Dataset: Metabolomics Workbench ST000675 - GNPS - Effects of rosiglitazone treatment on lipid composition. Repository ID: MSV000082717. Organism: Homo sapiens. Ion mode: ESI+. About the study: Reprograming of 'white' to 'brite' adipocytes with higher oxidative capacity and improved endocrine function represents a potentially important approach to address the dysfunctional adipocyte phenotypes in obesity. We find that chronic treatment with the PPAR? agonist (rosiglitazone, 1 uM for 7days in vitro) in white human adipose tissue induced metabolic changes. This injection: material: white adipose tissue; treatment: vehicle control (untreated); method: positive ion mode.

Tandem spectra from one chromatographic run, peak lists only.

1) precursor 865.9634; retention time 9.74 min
peak	MZ	norm. int.
1	88.114	88
2	89.117	30
3	116.145	100
4	117.149	16
5	549.486	17
6	550.493	19
7	551.498	32
8	552.506	56
9	577.514	71
10	578.519	99
11	579.523	56
12	580.534	32
13	591.494	54
14	592.502	75
15	605.538	38
16	606.551	24
17	830.738	14
18	848.747	60

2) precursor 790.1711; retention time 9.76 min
peak	MZ	norm. int.
1	252.271	25
2	490.499	100
3	492.515	12
4	493.416	18
5	495.437	6
6	508.511	12
7	519.454	24
8	575.509	6
9	772.778	59

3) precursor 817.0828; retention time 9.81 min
peak	MZ	norm. int.
1	287.240	14
2	495.443	61
3	517.428	40
4	519.439	100
5	521.455	62
6	534.524	31
7	543.439	42
8	545.455	15
9	547.475	27
10	549.483	36
11	571.476	25
12	573.487	30
13	575.499	46
14	577.530	14
15	599.511	59
16	601.531	13
17	603.537	16
18	799.674	57

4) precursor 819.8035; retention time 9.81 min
peak	MZ	norm. int.
1	519.442	57
2	520.445	79
3	521.457	78
4	522.459	100
5	523.473	9
6	524.478	18
7	545.458	34
8	546.461	61
9	547.473	40
10	548.476	71
11	573.489	31
12	574.492	67
13	575.505	22
14	576.507	51
15	601.520	41
16	602.523	90
17	604.539	9
18	802.701	41

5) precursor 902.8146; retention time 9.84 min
peak	MZ	norm. int.
1	74.099	1
2	88.116	1
3	102.129	30
4	575.500	1
5	577.513	2
6	589.511	1
7	591.524	1
8	601.523	1
9	603.542	3
10	604.531	1
11	605.488	1
12	605.537	2
13	606.537	1
14	618.517	2
15	619.512	2
16	620.532	1
17	884.750	1
18	902.810	100

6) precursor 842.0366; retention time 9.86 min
peak	MZ	norm. int.
1	88.110	11
2	121.104	9
3	239.233	19
4	250.236	13
5	521.472	37
6	523.493	46
7	542.543	37
8	544.437	28
9	544.547	100
10	544.573	19
11	547.462	38
12	547.505	38
13	548.475	28
14	601.537	20
15	823.730	23
16	824.715	23
17	824.738	23
18	824.786	35

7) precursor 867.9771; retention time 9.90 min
peak	MZ	norm. int.
1	88.114	41
2	116.145	100
3	117.146	13
4	521.459	10
5	522.463	11
6	549.482	12
7	550.525	10
8	551.497	19
9	552.508	42
10	575.511	19
11	576.513	10
12	578.544	18
13	579.525	54
14	580.524	19
15	593.513	15
16	594.516	39
17	850.719	23
18	850.761	54

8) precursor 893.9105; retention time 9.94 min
peak	MZ	norm. int.
1	88.113	12
2	89.118	4
3	116.144	100
4	117.148	19
5	575.510	6
6	576.500	8
7	577.521	15
8	578.518	37
9	579.526	6
10	580.545	7
11	591.501	6
12	593.513	9
13	594.516	16
14	602.516	8
15	606.551	6
16	619.530	17
17	620.538	40
18	876.772	80

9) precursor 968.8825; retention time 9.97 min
peak	MZ	norm. int.
1	74.099	3
2	88.113	42
3	89.116	6
4	102.131	5
5	116.145	100
6	599.526	2
7	601.494	3
8	601.524	7
9	623.494	6
10	623.506	3
11	669.425	4
12	669.451	10
13	695.519	3
14	951.757	4
15	951.807	14

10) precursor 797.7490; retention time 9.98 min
peak	MZ	norm. int.
1	495.440	13
2	496.445	36
3	497.447	63
4	498.448	47
5	521.456	16
6	522.460	53
7	523.463	97
8	524.468	100
9	525.478	34
10	526.482	26
11	549.490	11
12	550.490	34
13	551.495	75
14	552.497	70
15	577.523	4
16	578.521	20
17	579.526	44
18	580.526	49

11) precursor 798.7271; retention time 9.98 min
peak	MZ	norm. int.
1	496.449	6
2	497.447	11
3	498.453	9
4	499.450	5
5	522.463	5
6	523.464	13
7	524.470	18
8	525.473	13
9	526.488	3
10	527.477	4
11	550.491	5
12	551.487	7
13	551.511	3
14	552.498	12
15	553.502	6
16	580.521	9
17	581.531	4
18	798.735	100

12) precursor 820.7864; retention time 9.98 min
peak	MZ	norm. int.
1	211.207	3
2	239.239	3
3	263.238	4
4	265.254	4
5	285.244	2
6	313.275	2
7	519.442	5
8	521.456	100
9	523.472	76
10	547.471	99
11	549.487	87
12	575.503	90
13	577.519	40
14	603.535	56
15	785.702	2
16	803.713	13
17	818.112	3

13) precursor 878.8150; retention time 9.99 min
peak	MZ	norm. int.
1	74.100	3
2	88.115	2
3	102.129	37
4	551.506	1
5	577.526	2
6	591.511	1
7	598.595	1
8	605.492	2
9	605.555	2
10	843.720	2
11	878.816	100

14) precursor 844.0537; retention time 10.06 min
peak	MZ	norm. int.
1	522.457	42
2	523.457	34
3	544.540	78
4	545.462	41
5	546.462	100
6	547.467	44
7	548.478	91
8	570.470	56
9	571.471	67
10	572.576	60
11	598.491	45
12	599.499	9
13	826.704	86
14	827.688	32
15	827.729	43

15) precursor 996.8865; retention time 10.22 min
peak	MZ	norm. int.
1	88.113	2
2	116.145	100
3	979.698	8
4	996.895	73

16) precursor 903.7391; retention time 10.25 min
peak	MZ	norm. int.
1	265.253	1
2	577.535	1
3	600.475	1
4	601.516	5
5	602.519	8
6	603.525	11
7	604.529	11
8	605.538	8
9	606.540	3
10	621.488	2
11	623.492	2
12	623.510	2
13	886.741	2
14	886.773	3
15	886.797	1
16	886.852	1
17	900.849	1
18	903.734	100

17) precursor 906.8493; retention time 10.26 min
peak	MZ	norm. int.
1	74.101	3
2	88.115	2
3	102.129	39
4	116.150	1
5	577.503	2
6	607.557	2
7	611.548	1
8	906.848	100

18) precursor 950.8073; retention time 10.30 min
peak	MZ	norm. int.
1	313.255	1
2	315.268	1
3	337.274	1
4	339.287	1
5	575.508	1
6	601.521	11
7	602.513	1
8	603.531	4
9	604.535	1
10	605.535	1
11	627.528	1
12	650.529	1
13	651.534	15
14	653.550	10
15	677.548	1
16	915.778	1
17	933.791	12
18	950.814	100

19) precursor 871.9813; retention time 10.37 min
peak	MZ	norm. int.
1	261.222	5
2	264.282	9
3	573.478	91
4	574.488	100
5	575.497	35
6	576.506	35
7	576.524	14
8	577.522	21
9	589.521	14
10	597.495	28
11	598.478	55
12	598.494	14
13	599.492	36
14	600.491	86
15	601.524	21
16	854.724	79
17	854.764	79

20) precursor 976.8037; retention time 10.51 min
peak	MZ	norm. int.
1	116.144	36
2	117.146	8
3	133.104	6
4	315.273	11
5	339.284	13
6	341.278	10
7	601.518	56
8	603.531	41
9	627.538	17
10	629.540	12
11	631.564	11
12	649.533	6
13	651.531	8
14	653.550	15
15	677.545	100
16	679.544	16
17	679.568	39
18	959.805	91

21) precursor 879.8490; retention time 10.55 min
peak	MZ	norm. int.
1	577.519	15
2	578.523	59
3	579.526	100
4	580.530	76
5	603.535	5
6	604.539	30
7	605.542	59
8	606.545	54
9	862.785	6

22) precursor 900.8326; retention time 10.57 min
peak	MZ	norm. int.
1	263.238	2
2	339.291	2
3	575.504	3
4	577.519	7
5	599.504	23
6	601.519	100
7	603.535	71
8	605.549	8
9	627.535	11
10	865.765	3
11	883.775	25

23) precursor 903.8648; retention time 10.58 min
peak	MZ	norm. int.
1	265.254	2
2	576.503	2
3	601.517	4
4	602.523	7
5	603.534	64
6	604.538	100
7	605.549	4
8	606.553	7
9	630.554	3
10	886.794	8

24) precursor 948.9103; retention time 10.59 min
peak	MZ	norm. int.
1	88.114	93
2	89.118	18
3	116.145	100

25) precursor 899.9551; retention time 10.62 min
peak	MZ	norm. int.
1	263.239	7
2	337.277	4
3	577.507	10
4	578.515	21
5	591.519	16
6	599.500	16
7	600.504	100
8	601.503	18
9	601.537	31
10	602.509	62
11	602.529	44
12	603.533	21
13	604.562	5
14	625.514	16
15	882.742	32
16	882.776	60

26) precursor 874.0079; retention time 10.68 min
peak	MZ	norm. int.
1	573.488	17
2	574.491	34
3	575.501	52
4	576.507	100
5	577.519	8
6	578.522	13
7	591.534	24
8	599.503	28
9	600.507	62
10	601.517	13
11	602.523	26
12	603.534	14
13	617.552	2
14	838.726	3
15	856.748	47

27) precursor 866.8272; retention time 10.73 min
peak	MZ	norm. int.
1	551.501	5
2	552.507	4
3	553.508	4
4	563.506	6
5	564.507	22
6	565.515	45
7	566.523	75
8	567.525	79
9	577.519	18
10	578.523	64
11	579.526	72
12	580.539	4
13	581.541	4
14	591.535	21
15	592.539	76
16	593.540	100
17	606.555	12
18	607.557	16

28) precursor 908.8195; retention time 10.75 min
peak	MZ	norm. int.
1	563.531	2
2	563.553	2
3	578.538	2
4	579.516	3
5	580.527	4
6	604.529	4
7	605.542	9
8	606.549	12
9	607.550	19
10	608.559	17
11	609.565	8
12	623.503	8
13	625.517	6
14	633.576	2
15	634.586	2
16	651.536	7
17	891.780	3
18	908.832	100

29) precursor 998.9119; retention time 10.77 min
peak	MZ	norm. int.
1	88.114	16
2	631.581	3
3	981.831	18
4	981.872	9
5	998.908	100

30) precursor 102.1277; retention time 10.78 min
peak	MZ	norm. int.
1	58.069	14
2	60.049	19
3	60.086	6
4	61.069	1
5	72.084	3
6	74.100	9
7	84.090	1
8	102.130	100

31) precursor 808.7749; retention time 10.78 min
peak	MZ	norm. int.
1	264.268	5
2	509.474	2
3	509.506	13
4	523.488	5
5	535.496	8
6	535.515	21
7	535.537	3
8	537.503	13
9	537.533	11
10	537.550	5
11	549.508	5
12	551.490	5
13	551.511	12
14	563.505	3
15	563.539	22
16	791.754	14
17	808.765	100

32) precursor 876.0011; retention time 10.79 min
peak	MZ	norm. int.
1	263.241	4
2	575.503	45
3	576.508	100
4	577.519	38
5	578.517	86
6	601.524	35
7	602.523	91
8	603.528	7
9	604.524	3
10	604.543	11
11	840.770	5
12	858.761	17

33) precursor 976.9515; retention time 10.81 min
peak	MZ	norm. int.
1	88.115	68
2	89.117	11
3	116.145	100
4	916.848	3

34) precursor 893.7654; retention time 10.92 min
peak	MZ	norm. int.
1	550.490	4
2	563.504	6
3	564.507	8
4	577.518	18
5	578.520	36
6	579.534	7
7	580.539	13
8	591.534	49
9	592.538	100
10	593.550	53
11	594.553	94
12	605.550	37
13	606.553	77
14	608.567	6
15	619.566	28
16	620.569	58
17	634.585	6
18	648.601	4

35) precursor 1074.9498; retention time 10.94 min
peak	MZ	norm. int.
1	519.443	10
2	521.456	5
3	523.464	4
4	523.481	5
5	545.445	7
6	549.493	9
7	551.497	6
8	573.487	10
9	575.501	11
10	577.519	20
11	601.511	5
12	605.543	4
13	801.697	20
14	801.732	3
15	997.805	3
16	1014.799	6
17	1057.952	7
18	1074.962	100

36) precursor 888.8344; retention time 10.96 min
peak	MZ	norm. int.
1	563.543	3
2	587.544	3
3	589.554	100
4	591.570	79
5	601.517	21
6	603.532	9
7	615.569	6
8	617.586	5
9	871.806	23
10	888.831	83

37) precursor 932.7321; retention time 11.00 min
peak	MZ	norm. int.
1	265.253	3
2	575.504	16
3	577.519	10
4	603.533	71
5	605.549	41
6	631.565	49
7	633.579	100
8	635.597	20
9	659.597	22
10	661.614	6
11	915.836	8

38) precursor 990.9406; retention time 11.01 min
peak	MZ	norm. int.
1	74.098	2
2	88.113	3
3	102.129	24
4	577.515	1
5	623.494	1
6	624.509	1
7	645.614	3
8	693.589	1
9	987.696	1
10	990.937	100

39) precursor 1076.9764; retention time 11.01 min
peak	MZ	norm. int.
1	263.238	1
2	495.438	2
3	521.458	10
4	523.472	36
5	547.471	20
6	549.488	18
7	551.504	10
8	575.502	19
9	577.521	10
10	579.530	1
11	603.531	2
12	775.668	1
13	777.690	3
14	803.713	14
15	831.746	4
16	1059.786	2
17	1059.944	5
18	1076.979	100

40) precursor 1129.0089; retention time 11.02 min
peak	MZ	norm. int.
1	547.471	6
2	549.488	14
3	551.503	3
4	573.487	13
5	575.503	29
6	577.519	19
7	599.503	3
8	601.518	31
9	603.534	9
10	811.714	1
11	829.728	18
12	831.739	5
13	839.756	1
14	855.743	20
15	857.758	12
16	883.774	5
17	1111.978	7
18	1129.008	100

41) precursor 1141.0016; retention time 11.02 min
peak	MZ	norm. int.
1	563.500	3
2	575.506	6
3	577.513	5
4	585.479	3
5	587.503	7
6	589.512	3
7	599.502	5
8	601.516	8
9	603.530	3
10	841.726	15
11	843.758	3
12	855.739	4
13	867.737	20
14	869.758	6
15	881.765	4
16	895.776	3
17	1123.992	3
18	1141.003	100

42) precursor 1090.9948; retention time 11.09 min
peak	MZ	norm. int.
1	523.471	17
2	535.473	7
3	537.487	18
4	547.477	4
5	549.488	12
6	551.502	7
7	561.486	11
8	563.501	9
9	565.516	7
10	575.503	10
11	577.512	6
12	577.533	3
13	589.519	6
14	603.532	5
15	791.723	3
16	817.725	14
17	845.748	4
18	1090.996	100

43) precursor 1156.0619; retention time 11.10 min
peak	MZ	norm. int.
1	573.488	16
2	574.491	14
3	575.505	24
4	576.507	25
5	577.518	25
6	578.523	23
7	599.504	36
8	600.507	40
9	601.519	44
10	602.523	43
11	603.536	14
12	604.539	18
13	855.744	34
14	856.747	100
15	858.765	23
16	881.760	30
17	882.763	91
18	884.776	15

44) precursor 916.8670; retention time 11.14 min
peak	MZ	norm. int.
1	547.471	3
2	563.537	4
3	575.502	7
4	587.538	3
5	589.556	13
6	591.569	10
7	601.518	9
8	603.532	10
9	617.586	94
10	619.602	80
11	629.548	8
12	631.567	5
13	643.603	30
14	645.617	36
15	671.632	17
16	673.647	3
17	899.839	31
18	916.862	100

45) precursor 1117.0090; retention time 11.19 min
peak	MZ	norm. int.
1	537.501	4
2	549.502	4
3	551.509	3
4	561.477	5
5	561.492	5
6	563.502	9
7	565.509	7
8	573.495	6
9	575.500	11
10	577.518	18
11	587.500	10
12	601.527	3
13	603.544	5
14	843.745	35
15	857.756	4
16	1099.950	4
17	1099.982	6
18	1117.010	100

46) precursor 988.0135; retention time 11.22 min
peak	MZ	norm. int.
1	575.506	4
2	576.509	6
3	601.520	29
4	602.523	44
5	603.535	34
6	604.539	48
7	630.555	10
8	632.571	5
9	660.602	9
10	662.619	5
11	685.614	5
12	686.617	12
13	687.629	59
14	688.631	100
15	689.646	26
16	690.648	53
17	714.648	10
18	970.889	23

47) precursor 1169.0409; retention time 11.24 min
peak	MZ	norm. int.
1	575.503	5
2	577.518	8
3	587.498	3
4	589.521	6
5	591.539	5
6	601.510	6
7	601.531	4
8	603.538	8
9	613.521	9
10	615.543	8
11	851.741	3
12	869.755	25
13	871.771	7
14	881.758	7
15	883.758	4
16	895.769	20
17	897.790	3
18	1169.037	100

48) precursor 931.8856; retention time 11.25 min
peak	MZ	norm. int.
1	576.504	2
2	601.521	8
3	602.522	13
4	603.532	28
5	604.537	50
6	605.553	4
7	606.553	6
8	629.548	5
9	630.554	13
10	631.565	51
11	632.569	100
12	633.583	10
13	634.590	21
14	658.593	4
15	660.628	2
16	672.637	2
17	914.829	13

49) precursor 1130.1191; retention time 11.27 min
peak	MZ	norm. int.
1	549.489	6
2	551.501	4
3	573.493	5
4	574.493	6
5	575.503	13
6	576.507	14
7	577.520	18
8	578.526	16
9	601.522	7
10	602.525	7
11	603.527	5
12	604.536	9
13	606.553	6
14	830.730	9
15	855.744	7
16	856.746	25
17	1112.994	9
18	1130.108	100

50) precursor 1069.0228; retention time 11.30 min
peak	MZ	norm. int.
1	264.269	1
2	504.516	1
3	522.527	4
4	530.529	2
5	540.533	2
6	548.544	3
7	550.562	1
8	784.755	11
9	786.768	48
10	788.778	7
11	804.781	4
12	812.787	13
13	814.803	2
14	840.815	2
15	868.819	2
16	1051.891	1
17	1065.560	2
18	1069.018	100

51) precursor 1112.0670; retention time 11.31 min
peak	MZ	norm. int.
1	116.146	3
2	264.269	2
3	558.562	3
4	584.572	2
5	754.699	5
6	782.739	6
7	810.765	6
8	812.784	45
9	814.800	27
10	838.796	20
11	840.814	25
12	866.832	15
13	868.856	4
14	1095.041	100

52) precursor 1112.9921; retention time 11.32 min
peak	MZ	norm. int.
1	549.486	5
2	573.489	9
3	575.504	20
4	589.553	3
5	601.521	12
6	811.783	4
7	813.728	5
8	813.785	18
9	814.816	4
10	815.806	16
11	839.743	5
12	839.803	11
13	841.769	5
14	841.815	10
15	855.735	11
16	867.825	7
17	1096.047	58
18	1113.004	100

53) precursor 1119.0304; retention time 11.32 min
peak	MZ	norm. int.
1	537.491	3
2	549.486	3
3	551.504	14
4	561.486	4
5	563.502	8
6	565.519	14
7	575.505	8
8	577.520	14
9	579.536	3
10	589.518	17
11	591.536	5
12	603.532	6
13	605.555	2
14	817.728	2
15	819.751	2
16	845.757	10
17	1101.990	3
18	1119.023	100

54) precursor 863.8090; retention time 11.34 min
peak	MZ	norm. int.
1	550.487	4
2	562.489	6
3	563.504	52
4	564.507	100
5	565.524	9
6	566.523	18
7	575.503	11
8	576.509	22
9	577.526	15
10	578.519	34
11	589.522	25
12	590.523	65
13	591.525	5
14	592.543	8
15	603.534	17
16	604.539	39
17	618.531	3
18	846.770	9

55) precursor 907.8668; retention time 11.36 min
peak	MZ	norm. int.
1	577.521	11
2	578.522	19
3	579.532	2
4	580.533	5
5	603.531	8
6	604.538	9
7	605.545	58
8	606.552	100
9	607.559	56
10	608.567	66
11	625.518	7
12	633.579	11
13	634.582	26
14	890.820	3

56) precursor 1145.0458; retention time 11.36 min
peak	MZ	norm. int.
1	551.509	3
2	563.510	2
3	565.522	3
4	575.500	5
5	577.519	18
6	587.508	2
7	589.516	14
8	591.533	8
9	601.518	11
10	603.535	6
11	605.552	4
12	615.535	18
13	617.550	2
14	843.749	4
15	845.746	2
16	857.755	3
17	871.774	28
18	1145.042	100

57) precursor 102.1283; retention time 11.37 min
peak	MZ	norm. int.
1	57.074	1
2	58.070	26
3	60.049	30
4	60.085	13
5	72.085	5
6	74.100	20
7	102.130	100

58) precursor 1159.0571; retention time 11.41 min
peak	MZ	norm. int.
1	575.502	9
2	577.517	48
3	579.535	5
4	601.520	10
5	603.533	68
6	605.548	18
7	629.545	3
8	631.565	2
9	857.755	6
10	859.771	17
11	885.789	20
12	1142.026	9
13	1159.051	100

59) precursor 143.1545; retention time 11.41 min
peak	MZ	norm. int.
1	59.064	12
2	60.050	2
3	60.087	1
4	84.084	5
5	101.109	12
6	102.093	4
7	143.156	100

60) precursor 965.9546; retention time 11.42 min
peak	MZ	norm. int.
1	577.521	16
2	578.521	58
3	579.526	79
4	580.529	46
5	606.553	24
6	607.557	42
7	608.561	26
8	634.583	7
9	635.588	13
10	636.594	13
11	662.615	18
12	663.620	47
13	664.626	64
14	665.636	100
15	666.638	85
16	690.646	41
17	691.649	86
18	692.655	88
